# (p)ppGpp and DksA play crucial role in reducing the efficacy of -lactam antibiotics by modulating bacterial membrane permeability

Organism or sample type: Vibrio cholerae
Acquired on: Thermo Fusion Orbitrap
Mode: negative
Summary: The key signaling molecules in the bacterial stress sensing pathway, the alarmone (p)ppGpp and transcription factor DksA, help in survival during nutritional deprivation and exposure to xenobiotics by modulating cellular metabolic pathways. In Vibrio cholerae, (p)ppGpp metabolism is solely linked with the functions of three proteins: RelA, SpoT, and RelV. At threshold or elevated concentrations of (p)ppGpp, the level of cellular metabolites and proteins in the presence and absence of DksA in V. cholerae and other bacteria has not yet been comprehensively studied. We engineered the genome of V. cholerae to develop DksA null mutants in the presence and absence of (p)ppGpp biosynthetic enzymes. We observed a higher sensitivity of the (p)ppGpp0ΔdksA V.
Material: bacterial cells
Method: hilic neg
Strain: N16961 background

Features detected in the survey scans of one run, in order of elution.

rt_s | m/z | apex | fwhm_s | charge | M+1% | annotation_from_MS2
3 | 132.868 | 2.2e5 | 11 | - | - |
3 | 134.865 | 1.3e5 | 11 | - | - |
3 | 134.866 | 6.9e4 | 11 | - | - |
10 | 162.839 | 2.2e5 | 35 | - | - |
10 | 164.836 | 6.7e4 | 39 | - | - |
12 | 160.842 | 2.3e5 | 39 | - | - |
39 | 132.946 | 7.5e4 | 41 | - | - |
49 | 116.928 | 2.4e5 | 12 | - | - |
51 | 666.060 | 2.2e5 | 7 | 1 | 45 |
53 | 421.227 | 1.5e6 | 7 | 1 | 22 | C20H37O7S-
53 | 473.283 | 9.5e5 | 9 | 1 | 30 | C28H42O4P-
53 | 339.081 | 1.1e5 | 5 | 1 | 13 |
53 | 321.211 | 7.3e4 | 7 | 1 | 15 |
55 | 265.148 | 2.0e7 | 7 | 1 | 13 | C12H26O4S [M-H]-
55 | 325.184 | 9.0e6 | 9 | 1 | 19 |
55 | 339.200 | 7.0e6 | 7 | 1 | 21 |
55 | 293.179 | 4.7e6 | 7 | 1 | 15 | C14H29O4S-
55 | 485.283 | 2.1e6 | 9 | 1 | 31 |
55 | 309.174 | 1.8e6 | 7 | 1 | 15 |
55 | 353.200 | 8.4e5 | 7 | 1 | 15 |
55 | 337.206 | 3.4e5 | 7 | 1 | 16 |
55 | 397.226 | 3.2e5 | 9 | 1 | 20 |
55 | 381.232 | 1.5e5 | 7 | 1 | 18 |
55 | 197.808 | 1.3e5 | 14 | - | - |
55 | 659.466 | 1.2e5 | 9 | 1 | 35 |
55 | 363.125 | 1.0e5 | 7 | - | - |
55 | 423.161 | 8.6e4 | 9 | 1 | 22 |
55 | 409.146 | 7.4e4 | 9 | 1 | 18 |
55 | 349.109 | 6.8e4 | 7 | - | - |
55 | 425.258 | 6.3e4 | 7 | - | - |
56 | 311.169 | 5.4e6 | 9 | 1 | 18 | C17H27O3S-
56 | 297.153 | 1.4e6 | 7 | 1 | 17 | C16H25O3S-
56 | 441.253 | 1.1e5 | 7 | 1 | 20 |
58 | 745.503 | 1.8e6 | 7 | 1 | 44 | PG 34:2, C40H75O10P [M-H]-
58 | 339.254 | 3.7e5 | 7 | 1 | 20 |
58 | 275.169 | 3.0e5 | 7 | - | - | C14H27O3S-
58 | 321.174 | 7.0e4 | 7 | - | - |
58 | 307.159 | 6.8e4 | 7 | - | - |
58 | 162.982 | 6.5e4 | 7 | - | - |
58 | 773.534 | 6.5e4 | 7 | 1 | 52 |
60 | 719.487 | 6.0e6 | 9 | 1 | 42 | PG 32:1, C38H73O10P [M-H]-
60 | 717.472 | 1.3e6 | 7 | 1 | 45 | PG 32:2, C38H71O10P [M-H]-
60 | 351.291 | 1.0e6 | 5 | 1 | 23 | C22H39O3-
60 | 693.472 | 7.9e5 | 7 | 1 | 41 |
60 | 691.456 | 4.4e5 | 7 | 1 | 38 | PG 30:1, C36H69O10P [M-H]-
62 | 283.264 | 1.2e7 | 9 | 1 | 19 |
62 | 112.985 | 2.0e6 | 7 | - | - |
62 | 323.259 | 1.0e6 | 7 | 1 | 20 | C20H35O3-
62 | 134.894 | 5.1e5 | 11 | - | - |
62 | 68.996 | 2.3e5 | 7 | - | - |
62 | 311.296 | 1.7e5 | 7 | - | - |
62 | 136.892 | 1.6e5 | 11 | - | - |
62 | 337.275 | 1.3e5 | 7 | - | - |
62 | 381.241 | 1.1e5 | 7 | - | - |
62 | 309.244 | 9.7e4 | 11 | - | - |
62 | 239.129 | 9.2e4 | 7 | - | - |
63 | 253.217 | 1.4e8 | 7 | 1 | 17 |
63 | 255.233 | 3.3e7 | 7 | 1 | 18 |
63 | 281.249 | 1.2e7 | 7 | 1 | 18 |
63 | 351.194 | 1.3e6 | 9 | 1 | 17 |
63 | 507.442 | 9.4e5 | 5 | - | - |
63 | 297.244 | 8.3e5 | 9 | 1 | 16 |
63 | 126.905 | 6.8e5 | 7 | - | - |
63 | 269.249 | 6.0e5 | 7 | 1 | 18 | C17H33O2-
63 | 251.202 | 5.9e5 | 7 | - | - |
63 | 241.218 | 5.5e5 | 9 | 1 | 22 |
63 | 337.179 | 3.6e5 | 9 | 1 | 23 |
63 | 353.210 | 3.4e5 | 7 | - | - |
63 | 299.223 | 3.0e5 | 7 | 1 | 19 |
63 | 295.228 | 2.9e5 | 7 | 1 | 19 |
63 | 488.238 | 2.6e5 | 5 | - | - |
63 | 658.517 | 2.5e5 | 5 | - | - |
63 | 305.189 | 2.5e5 | 7 | 1 | 25 |
63 | 279.233 | 2.3e5 | 7 | - | - |
63 | 267.233 | 2.3e5 | 7 | - | - |
63 | 359.236 | 1.9e5 | 7 | - | - |
63 | 335.221 | 1.9e5 | 5 | - | - |
63 | 327.150 | 1.7e5 | 7 | - | - |
63 | 443.248 | 1.4e5 | 7 | - | - |
63 | 295.264 | 1.3e5 | 7 | - | - |
63 | 313.079 | 1.3e5 | 7 | - | - |
63 | 296.223 | 1.1e5 | 5 | - | - |
63 | 301.239 | 1.1e5 | 7 | - | - |
63 | 291.197 | 1.0e5 | 5 | - | - |
63 | 379.226 | 9.4e4 | 7 | - | - |
63 | 307.205 | 8.3e4 | 5 | - | - |
65 | 227.202 | 3.8e7 | 7 | 1 | 15 |
65 | 389.291 | 3.3e7 | 7 | 1 | 24 |
65 | 374.245 | 1.9e7 | 7 | 1 | 21 | C21H32N3O3-
65 | 434.266 | 1.8e7 | 7 | 1 | 25 |
65 | 417.322 | 1.6e7 | 7 | 1 | 25 | C23H45O6-
65 | 365.247 | 4.6e6 | 7 | 1 | 21 |
65 | 420.250 | 4.4e6 | 9 | 1 | 23 |
65 | 628.470 | 4.3e6 | 7 | 1 | 39 |
65 | 583.494 | 3.7e6 | 7 | 1 | 36 |
65 | 410.222 | 3.7e6 | 7 | 1 | 20 |
65 | 269.212 | 3.7e6 | 7 | 1 | 18 |
65 | 393.278 | 3.7e6 | 7 | 1 | 22 |
65 | 375.275 | 3.3e6 | 9 | 1 | 21 |
65 | 225.186 | 3.2e6 | 7 | 1 | 15 | C14H25O2-
65 | 403.307 | 2.1e6 | 7 | 1 | 22 |
65 | 667.422 | 1.9e6 | 5 | 1 | 40 |
65 | 611.526 | 1.9e6 | 5 | 1 | 40 |
65 | 602.454 | 1.8e6 | 7 | - | - |
65 | 585.511 | 1.4e6 | 7 | 1 | 36 |
65 | 372.276 | 1.1e6 | 7 | 1 | 22 |
65 | 630.487 | 8.4e5 | 7 | 1 | 42 |
65 | 361.187 | 7.8e5 | 7 | - | - |
65 | 271.228 | 7.5e5 | 7 | 1 | 17 |
65 | 301.166 | 7.0e5 | 7 | - | - |
65 | 400.307 | 6.6e5 | 7 | 1 | 30 |
65 | 613.543 | 4.9e5 | 5 | 1 | 41 |
65 | 390.240 | 4.7e5 | 7 | 1 | 19 |
65 | 325.179 | 4.2e5 | 7 | 1 | 18 |
65 | 785.474 | 3.9e5 | 5 | 1 | 54 |
65 | 347.172 | 3.1e5 | 7 | - | - |
65 | 233.155 | 2.7e5 | 7 | 1 | 20 |
65 | 277.181 | 2.0e5 | 7 | - | - |
65 | 213.186 | 1.5e5 | 5 | - | - |
65 | 239.202 | 1.3e5 | 7 | - | - |
65 | 205.160 | 9.8e4 | 7 | - | - |
65 | 311.163 | 9.5e4 | 5 | - | - |
65 | 313.239 | 9.2e4 | 9 | - | - |
65 | 247.171 | 9.1e4 | 7 | - | - |
65 | 211.134 | 9.0e4 | 7 | - | - |
65 | 277.166 | 7.3e4 | 9 | - | - |
67 | 473.218 | 2.4e7 | 7 | 1 | 29 |
67 | 459.203 | 3.7e6 | 7 | 1 | 25 |
67 | 449.174 | 2.1e6 | 7 | 1 | 24 |
67 | 456.203 | 1.4e6 | 5 | 1 | 23 |
67 | 199.170 | 8.6e5 | 7 | - | - |
67 | 239.060 | 6.1e5 | 7 | - | - |
67 | 361.260 | 5.1e5 | 7 | - | - | C19H37O6-
67 | 293.176 | 4.0e5 | 7 | - | - |
67 | 642.409 | 3.3e5 | 9 | - | - |
67 | 267.197 | 3.0e5 | 9 | 1 | 17 |
67 | 243.197 | 2.6e5 | 7 | - | - |
67 | 223.029 | 2.3e5 | 9 | - | - |
67 | 323.223 | 1.6e5 | 7 | - | - |
67 | 137.024 | 1.6e5 | 7 | - | - |
67 | 299.259 | 1.5e5 | 7 | - | - |
67 | 197.155 | 1.2e5 | 7 | - | - |
67 | 240.059 | 1.1e5 | 9 | - | - |
67 | 285.207 | 8.5e4 | 11 | - | - |
67 | 287.223 | 6.5e4 | 11 | - | - |
69 | 215.165 | 4.6e5 | 5 | 1 | 13 | C12H23O3-
69 | 241.181 | 3.2e5 | 7 | - | - |
69 | 171.139 | 1.9e5 | 7 | - | - |
69 | 463.328 | 1.1e5 | 7 | - | - |
69 | 192.067 | 8.6e4 | 5 | - | - |
69 | 179.071 | 7.8e4 | 7 | - | - |
69 | 395.244 | 7.0e4 | 5 | - | - |
69 | 152.035 | 6.9e4 | 16 | - | - |
70 | 165.041 | 4.3e5 | 7 | - | - |
70 | 138.020 | 3.9e5 | 55 | - | - |
70 | 151.040 | 3.3e5 | 5 | - | - |
70 | 157.123 | 2.5e5 | 7 | 1 | 11 |
70 | 437.241 | 2.4e5 | 7 | 1 | 22 |
70 | 233.046 | 2.4e5 | 5 | - | - |
70 | 182.046 | 1.6e5 | 9 | - | - |
70 | 225.062 | 1.3e5 | 5 | - | - |
70 | 267.114 | 1.3e5 | 9 | - | - |
70 | 213.150 | 8.8e4 | 7 | - | - |
70 | 489.213 | 8.3e4 | 7 | 1 | 30 |
72 | 481.257 | 2.7e6 | 7 | 1 | 25 | LPG 16:1, C22H43O9P [M-H]-
72 | 483.273 | 2.4e6 | 7 | 1 | 24 |
72 | 509.289 | 1.5e6 | 7 | 1 | 26 |
72 | 134.894 | 5.0e5 | 9 | - | - |
72 | 121.029 | 4.3e5 | 7 | 1 | 7 |
72 | 129.056 | 3.2e5 | 7 | - | - |
72 | 144.045 | 2.7e5 | 7 | - | - |
72 | 253.145 | 2.5e5 | 7 | - | - |
72 | 136.892 | 1.4e5 | 9 | - | - |
72 | 197.808 | 1.2e5 | 9 | - | - |
72 | 195.811 | 9.6e4 | 25 | - | - |
72 | 163.076 | 8.8e4 | 7 | - | - |
72 | 135.045 | 7.1e4 | 12 | - | - |
74 | 455.242 | 3.8e5 | 7 | 1 | 20 | LPG 14:0, C20H41O9P [M-H]-
74 | 135.921 | 8.4e4 | 9 | - | - |
76 | 431.338 | 1.9e5 | 7 | - | - |
76 | 200.093 | 6.5e4 | 7 | - | - |
77 | 688.493 | 2.1e6 | 7 | 1 | 42 |
77 | 686.477 | 1.4e6 | 7 | 1 | 40 |
77 | 714.508 | 8.9e5 | 5 | 1 | 42 | PE 34:2, C39H74NO8P [M-H]-
77 | 115.040 | 2.0e5 | 7 | - | - |
77 | 149.061 | 1.2e5 | 7 | - | - |
77 | 171.103 | 1.2e5 | 9 | - | - |
77 | 447.333 | 1.1e5 | 7 | - | - |
77 | 285.126 | 9.7e4 | 7 | 1 | 18 |
79 | 450.263 | 5.4e6 | 5 | 1 | 23 | LPE 16:1, C21H42NO7P [M-H]-
79 | 452.278 | 3.3e6 | 5 | 1 | 24 |
79 | 478.294 | 1.5e6 | 5 | 1 | 25 | LPE 18:1, C23H46NO7P [M-H]-
79 | 424.247 | 1.3e6 | 9 | 1 | 20 |
79 | 165.056 | 4.2e5 | 9 | - | - | 3-phenyllactic acid, C9H10O3 [M-H]-
79 | 660.461 | 4.0e5 | 7 | 1 | 42 |
79 | 297.135 | 2.7e5 | 5 | - | - |
79 | 131.071 | 2.1e5 | 5 | - | - | C6H11O3-
79 | 422.232 | 2.1e5 | 7 | - | - | LPE 14:1, C19H38NO7P [M-H]-
79 | 128.017 | 2.0e5 | 7 | 1 | 12 |
79 | 357.156 | 1.7e5 | 5 | - | - |
79 | 662.478 | 1.3e5 | 7 | 1 | 39 | PE 30:0, C35H70NO8P [M-H]-
79 | 333.111 | 1.3e5 | 5 | - | - |
79 | 211.010 | 1.2e5 | 5 | - | - |
79 | 238.072 | 1.1e5 | 7 | - | - | C11H12NO5-
79 | 241.073 | 1.1e5 | 5 | - | - |
79 | 229.029 | 1.1e5 | 7 | - | - | C8H9N2O4S-
79 | 362.247 | 9.8e4 | 5 | - | - |
79 | 548.240 | 9.5e4 | 7 | - | - |
79 | 409.236 | 8.9e4 | 7 | 1 | 24 |
79 | 172.007 | 8.4e4 | 5 | - | - |
79 | 407.221 | 8.1e4 | 5 | - | - |
79 | 401.302 | 8.1e4 | 5 | - | - |
79 | 145.050 | 8.0e4 | 7 | - | - |
79 | 343.140 | 7.9e4 | 5 | - | - |
79 | 342.240 | 7.3e4 | 7 | - | - |
79 | 126.002 | 6.7e4 | 7 | - | - |
81 | 299.025 | 1.2e5 | 7 | - | - |
81 | 127.040 | 7.3e4 | 9 | - | - |
81 | 313.120 | 6.8e4 | 7 | - | - |
83 | 149.028 | 2.9e5 | 11 | 1 | 5 |
83 | 187.025 | 7.9e4 | 9 | 1 | 8 | C7H7O6-
85 | 243.172 | 1.6e5 | 12 | 1 | 15 | C12H23N2O3-
85 | 217.003 | 1.1e5 | 16 | 1 | 7 |
86 | 356.104 | 3.1e5 | 14 | 1 | 15 |
86 | 296.082 | 1.9e5 | 14 | 1 | 13 |
86 | 134.047 | 1.6e5 | 16 | 1 | 5 | C5H4N5-
86 | 342.088 | 1.3e5 | 14 | 1 | 17 | C12H16N5O5S-
86 | 127.001 | 8.0e4 | 25 | - | - |
86 | 87.009 | 7.1e4 | 16 | - | - |
90 | 354.142 | 1.5e5 | 12 | 1 | 16 | C14H20N5O6-
90 | 162.078 | 6.8e4 | 12 | 1 | 9 |
90 | 137.024 | 6.4e4 | 12 | - | - | C7H5O3-
92 | 147.066 | 3.1e5 | 14 | 1 | 6 | C6H11O4-
92 | 128.959 | 8.5e4 | 28 | - | - |
92 | 118.931 | 6.8e4 | 16 | - | - |
92 | 317.099 | 6.8e4 | 11 | 1 | 10 |
93 | 125.035 | 3.0e5 | 11 | 1 | 5 |
95 | 116.928 | 3.7e5 | 21 | - | - |
95 | 255.822 | 1.7e5 | 7 | - | - |
95 | 257.819 | 1.7e5 | 7 | - | - |
95 | 195.811 | 1.3e5 | 9 | - | - |
95 | 153.868 | 1.2e5 | 7 | - | - |
95 | 199.805 | 8.2e4 | 9 | - | - |
95 | 155.866 | 7.5e4 | 7 | - | - |
97 | 134.895 | 1.5e6 | 14 | - | - |
97 | 332.059 | 6.2e5 | 21 | 1 | 11 |
97 | 293.055 | 6.0e5 | 14 | 1 | 11 |
97 | 136.892 | 4.7e5 | 14 | - | - |
97 | 330.098 | 2.9e5 | 21 | 1 | 14 |
97 | 277.060 | 2.8e5 | 12 | 1 | 12 |
97 | 332.697 | 1.8e5 | 9 | - | - |
97 | 197.808 | 1.7e5 | 7 | - | - |
97 | 135.895 | 1.6e5 | 14 | 1 | 5 |
97 | 258.764 | 1.6e5 | 9 | - | - |
97 | 334.694 | 1.2e5 | 9 | - | - |
97 | 256.767 | 1.2e5 | 9 | - | - |
97 | 330.700 | 9.9e4 | 11 | - | - |
97 | 260.762 | 8.7e4 | 9 | - | - |
97 | 482.559 | 7.3e4 | 9 | - | - |
97 | 406.630 | 7.3e4 | 7 | - | - |
97 | 408.627 | 6.9e4 | 7 | - | - |
97 | 480.562 | 6.4e4 | 7 | - | - |
97 | 316.723 | 6.3e4 | 9 | - | - |
99 | 92.928 | 1.9e5 | 14 | - | - |
99 | 160.842 | 1.8e5 | 18 | - | - |
99 | 162.839 | 1.8e5 | 21 | - | - |
99 | 94.925 | 1.2e5 | 14 | - | - |
99 | 162.842 | 1.1e5 | 12 | - | - |
99 | 184.831 | 9.8e4 | 11 | - | - |
99 | 164.839 | 9.7e4 | 11 | - | - |
99 | 194.906 | 9.6e4 | 7 | - | - |
99 | 182.834 | 9.3e4 | 12 | - | - |
99 | 220.971 | 8.4e4 | 14 | - | - |
99 | 132.900 | 7.1e4 | 12 | - | - |
99 | 115.921 | 7.0e4 | 9 | - | - |
100 | 108.902 | 9.2e5 | 50 | - | - |
100 | 110.899 | 6.2e5 | 50 | - | - |
100 | 309.084 | 3.9e5 | 20 | 1 | 13 | C12H13N4O6-
100 | 345.061 | 1.1e5 | 18 | 1 | 13 | C12H14ClN4O6-
100 | 112.896 | 1.1e5 | 50 | - | - |
102 | 158.939 | 7.8e4 | 27 | - | - |
108 | 111.020 | 4.8e6 | 16 | 1 | 4 | C4H3N2O2-
108 | 146.997 | 6.5e4 | 14 | - | - |
109 | 166.051 | 1.1e5 | 16 | 1 | 9 | C8H8NO3-
113 | 263.044 | 1.3e5 | 21 | - | - |
122 | 478.294 | 6.5e4 | 11 | 1 | 33 | LPE 18:1, C23H46NO7P [M-H]-
125 | 452.279 | 1.6e5 | 11 | 1 | 24 |
127 | 450.263 | 2.0e5 | 16 | 1 | 22 | LPE 16:1, C21H42NO7P [M-H]-
129 | 409.986 | 6.9e4 | 27 | 1 | 32 |
129 | 839.338 | 6.6e4 | 32 | 1 | 20 |
131 | 837.341 | 8.7e4 | 28 | - | - |
131 | 694.002 | 8.3e4 | 27 | - | - |
131 | 838.506 | 6.4e4 | 30 | 2 | 126 |
132 | 695.333 | 8.9e4 | 27 | 1 | 14 |
132 | 694.667 | 8.2e4 | 27 | 1 | 16 |
134 | 140.976 | 4.2e5 | 27 | - | - |
134 | 142.973 | 4.1e5 | 28 | - | - |
134 | 70.946 | 3.8e5 | 30 | - | - |
134 | 72.943 | 3.2e5 | 30 | - | - |
134 | 195.976 | 2.2e5 | 27 | - | - |
134 | 87.972 | 2.0e5 | 27 | - | - |
134 | 193.979 | 1.6e5 | 27 | - | - |
134 | 125.946 | 1.4e5 | 30 | - | - |
134 | 144.970 | 1.4e5 | 28 | - | - |
134 | 89.969 | 1.3e5 | 28 | - | - |
134 | 197.973 | 1.1e5 | 28 | - | - |
134 | 94.990 | 9.4e4 | 21 | - | - |
134 | 836.675 | 8.8e4 | 25 | 3 | 103 |
134 | 82.972 | 7.0e4 | 18 | - | - |
134 | 837.507 | 6.5e4 | 28 | - | - |
136 | 838.006 | 1.7e5 | 28 | 1 | 48 |
136 | 123.949 | 1.4e5 | 28 | - | - |
136 | 80.975 | 1.3e5 | 23 | - | - |
136 | 836.010 | 1.3e5 | 27 | 1 | 72 |
136 | 838.672 | 8.4e4 | 28 | 3 | 96 |
136 | 462.990 | 7.9e4 | 28 | 1 | 46 |
136 | 695.999 | 7.5e4 | 25 | - | - |
136 | 329.483 | 6.7e4 | 27 | - | - |
138 | 117.019 | 2.4e5 | 16 | 1 | 5 |
138 | 116.035 | 7.3e4 | 20 | - | - | C4H6NO3-
140 | 75.009 | 7.8e4 | 21 | - | - |
141 | 101.024 | 2.0e6 | 7 | 1 | 4 | C4H5O3-
141 | 360.072 | 5.3e5 | 9 | 1 | 12 | C12H15ClN5O6-
141 | 324.095 | 4.7e5 | 32 | 1 | 13 | C12H14N5O6-
141 | 257.044 | 4.7e5 | 7 | 1 | 9 |
141 | 293.055 | 2.1e5 | 25 | - | - |
141 | 292.071 | 1.1e5 | 9 | - | - |
141 | 190.018 | 9.6e4 | 9 | - | - |
141 | 151.061 | 7.5e4 | 14 | - | - |
141 | 164.839 | 7.3e4 | 7 | - | - |
141 | 295.052 | 7.1e4 | 9 | - | - |
141 | 129.056 | 6.9e4 | 28 | - | - |
143 | 134.047 | 5.7e5 | 23 | - | - | C5H4N5-
143 | 162.839 | 1.8e5 | 18 | - | - |
143 | 258.764 | 1.1e5 | 28 | - | - |
143 | 332.697 | 9.6e4 | 28 | - | - |
143 | 334.694 | 7.7e4 | 21 | - | - |
143 | 182.834 | 7.5e4 | 12 | - | - |
143 | 184.831 | 6.8e4 | 11 | - | - |
145 | 134.895 | 8.8e5 | 30 | - | - |
145 | 136.892 | 2.7e5 | 28 | - | - |
145 | 171.008 | 1.9e5 | 12 | 1 | 5 | C5H4ClN4O-
145 | 160.842 | 1.7e5 | 18 | - | - |
145 | 320.870 | 9.7e4 | 23 | - | - |
145 | 318.873 | 8.7e4 | 23 | - | - |
145 | 256.767 | 7.2e4 | 30 | - | - |
147 | 279.039 | 1.3e7 | 25 | 1 | 10 |
147 | 122.025 | 1.2e7 | 7 | 1 | 6 | C6H4NO2-
147 | 366.094 | 3.2e5 | 9 | 1 | 16 | C15H16N3O8-
147 | 229.156 | 1.8e5 | 14 | 1 | 10 | C11H21N2O3-
147 | 195.957 | 1.4e5 | 7 | - | - |
147 | 355.045 | 1.2e5 | 7 | - | - |
147 | 282.896 | 1.1e5 | 25 | - | - |
147 | 110.976 | 1.1e5 | 7 | - | - |
147 | 135.895 | 1.1e5 | 18 | - | - |
147 | 133.051 | 1.0e5 | 12 | - | - |
147 | 284.894 | 8.5e4 | 25 | - | - |
147 | 220.002 | 7.5e4 | 7 | - | - |
147 | 78.035 | 7.0e4 | 7 | - | - |
147 | 280.036 | 7.0e4 | 25 | - | - |
150 | 145.050 | 3.4e6 | 9 | 1 | 6 | C6H9O4-
150 | 127.040 | 1.7e5 | 9 | 1 | 5 |
150 | 101.061 | 9.0e4 | 16 | 1 | 5 |
152 | 155.010 | 2.1e6 | 7 | 1 | 5 | C5H3N2O4-
152 | 399.080 | 1.1e6 | 7 | 1 | 15 |
152 | 111.020 | 1.1e6 | 9 | 1 | 4 |
152 | 197.808 | 8.1e4 | 35 | - | - |
155 | 89.024 | 2.6e6 | 7 | 1 | 3 |
155 | 333.094 | 4.4e5 | 9 | 1 | 12 | C12H17N2O9-
155 | 329.110 | 7.3e4 | 9 | - | - |
159 | 243.062 | 4.8e6 | 25 | 1 | 10 | C9H11N2O6-
159 | 135.031 | 4.0e6 | 23 | 1 | 5 | C5H3N4O-
159 | 303.084 | 5.1e5 | 23 | 1 | 12 |
159 | 281.043 | 7.0e4 | 12 | - | - |
161 | 289.068 | 4.5e5 | 19 | 1 | 11 |
161 | 306.058 | 2.9e5 | 27 | 1 | 10 | C9H12N3O9-
161 | 208.964 | 9.7e4 | 19 | 1 | 7 |
161 | 327.024 | 7.8e4 | 19 | 1 | 11 |
161 | 379.101 | 7.7e4 | 16 | - | - |
161 | 316.995 | 7.2e4 | 19 | - | - |
161 | 200.056 | 6.9e4 | 9 | 1 | 9 |
163 | 215.140 | 7.7e4 | 7 | - | - |
163 | 231.045 | 7.3e4 | 9 | - | - | C8H11N2O4S-
164 | 286.177 | 8.9e4 | 11 | 1 | 14 |
166 | 518.163 | 3.8e5 | 11 | 1 | 21 |
168 | 326.111 | 4.3e5 | 27 | 1 | 13 |
168 | 312.095 | 2.7e5 | 20 | 1 | 13 | C11H14N5O6-
168 | 266.090 | 1.7e5 | 27 | 1 | 11 | C10H12N5O4-
168 | 128.959 | 6.5e4 | 20 | - | - |
170 | 274.093 | 1.1e7 | 7 | 1 | 12 | C11H16NO7-
170 | 549.194 | 2.2e6 | 7 | 1 | 24 | C22H33N2O14-
170 | 310.070 | 1.1e6 | 9 | 1 | 12 | C11H17ClNO7-
170 | 337.089 | 2.9e5 | 9 | 1 | 12 | C11H17N2O10-
170 | 348.026 | 2.8e5 | 7 | 1 | 10 |
170 | 421.959 | 1.0e5 | 7 | 1 | 12 |
170 | 587.150 | 7.8e4 | 7 | - | - |
170 | 358.055 | 7.5e4 | 7 | - | - |
170 | 372.070 | 7.3e4 | 7 | - | - |
171 | 302.066 | 8.4e5 | 18 | 1 | 11 |
171 | 374.019 | 1.1e5 | 9 | - | - |
